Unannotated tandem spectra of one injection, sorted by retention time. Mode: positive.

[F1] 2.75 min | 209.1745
105.038 (10); 109.066 (8); 119.049 (52); 125.063 (8); 127.075 (10); 130.952 (8); 133.033 (15); 133.106 (9); 135.043 (14); 147.045 (70)
149.025 (10); 149.060 (12); 150.024 (9); 171.065 (9); 175.039 (100); 176.044 (36); 178.049 (9); 179.073 (11); 181.089 (12); 187.058 (8)
192.041 (23); 207.067 (98)

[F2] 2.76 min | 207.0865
90.047 (1); 91.053 (2); 107.048 (2); 107.086 (2); 117.033 (1); 118.044 (2); 119.049 (31); 120.053 (2); 121.028 (2); 146.032 (2)
147.045 (42); 148.047 (7); 149.023 (5); 151.111 (2); 157.040 (7); 164.047 (2); 175.039 (100); 176.043 (11); 177.043 (1); 179.070 (6)
192.041 (20); 193.043 (2)

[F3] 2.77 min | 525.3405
138.991 (28); 141.077 (28); 174.065 (35); 175.035 (27); 189.089 (33); 201.092 (32); 219.104 (100); 220.105 (51); 236.104 (27); 237.113 (27)
265.131 (30); 267.156 (32); 279.107 (35); 279.131 (43); 281.137 (90); 283.154 (72); 284.158 (44); 301.087 (38); 311.073 (41); 365.135 (27)
486.198 (31); 523.168 (38)

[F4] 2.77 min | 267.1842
113.915 (16); 121.104 (14); 126.068 (14); 128.066 (16); 141.074 (14); 141.092 (14); 142.091 (15); 147.118 (28); 165.073 (16); 166.076 (14)
167.084 (14); 175.038 (15); 187.112 (14); 207.063 (30); 209.076 (16); 215.106 (16); 225.075 (23); 247.134 (15); 249.111 (32); 249.159 (18)
265.105 (100); 265.143 (68)

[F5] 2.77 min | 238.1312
97.107 (6); 103.054 (28); 104.056 (8); 109.064 (6); 120.081 (100); 121.081 (12); 130.041 (6); 145.066 (8); 159.029 (6); 165.134 (6)
166.087 (25); 167.092 (7); 189.088 (8); 190.093 (6); 191.106 (6); 192.101 (74); 193.103 (11); 207.067 (6); 209.091 (7); 219.098 (23)
220.100 (8); 221.032 (7)

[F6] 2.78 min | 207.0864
91.054 (7); 105.070 (4); 119.049 (37); 131.048 (4); 132.020 (7); 133.030 (4); 147.043 (48); 148.047 (4); 149.023 (6); 149.059 (6)
149.095 (19); 151.111 (4); 157.043 (5); 161.096 (6); 164.050 (4); 165.094 (4); 167.107 (6); 175.038 (100); 176.041 (17); 179.071 (9)
189.093 (6); 192.042 (19)

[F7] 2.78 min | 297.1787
165.070 (18); 189.070 (12); 191.086 (15); 199.073 (14); 209.116 (11); 211.076 (12); 218.071 (16); 219.083 (15); 223.072 (18); 223.112 (21)
224.074 (17); 237.091 (40); 239.240 (11); 251.142 (23); 257.252 (15); 261.124 (37); 262.131 (12); 279.137 (100); 280.141 (25); 281.138 (12)
295.121 (12); 295.151 (29)

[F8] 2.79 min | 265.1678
93.073 (54); 98.979 (44); 117.071 (42); 121.058 (44); 121.100 (46); 128.060 (50); 140.102 (54); 141.084 (44); 160.074 (46); 191.047 (44)
192.106 (46); 199.116 (50); 202.064 (54); 208.057 (48); 210.049 (48); 225.061 (46); 225.082 (100); 226.062 (44); 229.122 (68); 239.070 (52)
249.140 (52); 250.149 (46)

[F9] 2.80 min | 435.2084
117.071 (10); 129.100 (10); 145.059 (13); 167.071 (71); 181.049 (52); 187.073 (10); 201.054 (10); 203.063 (11); 221.081 (14); 231.068 (13)
233.080 (72); 234.086 (10); 235.095 (22); 245.082 (12); 251.092 (35); 263.092 (31); 381.134 (16); 387.149 (29); 388.147 (13); 399.146 (31)
417.155 (100); 433.173 (11)

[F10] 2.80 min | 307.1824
89.049 (31); 101.059 (66); 127.111 (30); 151.041 (27); 158.971 (41); 167.063 (30); 175.073 (28); 177.135 (34); 181.049 (100); 183.061 (27)
187.102 (31); 221.078 (41); 222.080 (41); 235.054 (28); 277.070 (39); 281.075 (34); 286.079 (31); 289.138 (70); 290.148 (45); 292.120 (30)
299.705 (28); 305.140 (52)

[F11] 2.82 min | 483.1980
127.041 (4); 151.038 (7); 152.046 (3); 153.054 (11); 159.044 (3); 171.066 (4); 181.050 (100); 182.053 (12); 199.059 (12); 207.064 (4)
231.064 (15); 241.071 (8); 249.080 (6); 261.105 (3); 268.081 (4); 283.077 (5); 283.151 (3); 313.092 (4); 325.091 (10); 325.141 (5)
343.102 (7); 344.102 (3)

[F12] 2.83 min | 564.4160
131.072 (4); 133.088 (24); 175.098 (4); 177.111 (15); 221.139 (17); 251.123 (3); 265.165 (6); 307.143 (6); 309.192 (6); 327.202 (6)
337.105 (8); 353.220 (4); 371.232 (3); 397.241 (7); 415.257 (4); 441.269 (4); 459.271 (5); 503.307 (9); 529.328 (3); 547.331 (100)
548.333 (38); 549.339 (8)

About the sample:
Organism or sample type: Homo sapiens
Instrument: maXis
Material: skin swab
Data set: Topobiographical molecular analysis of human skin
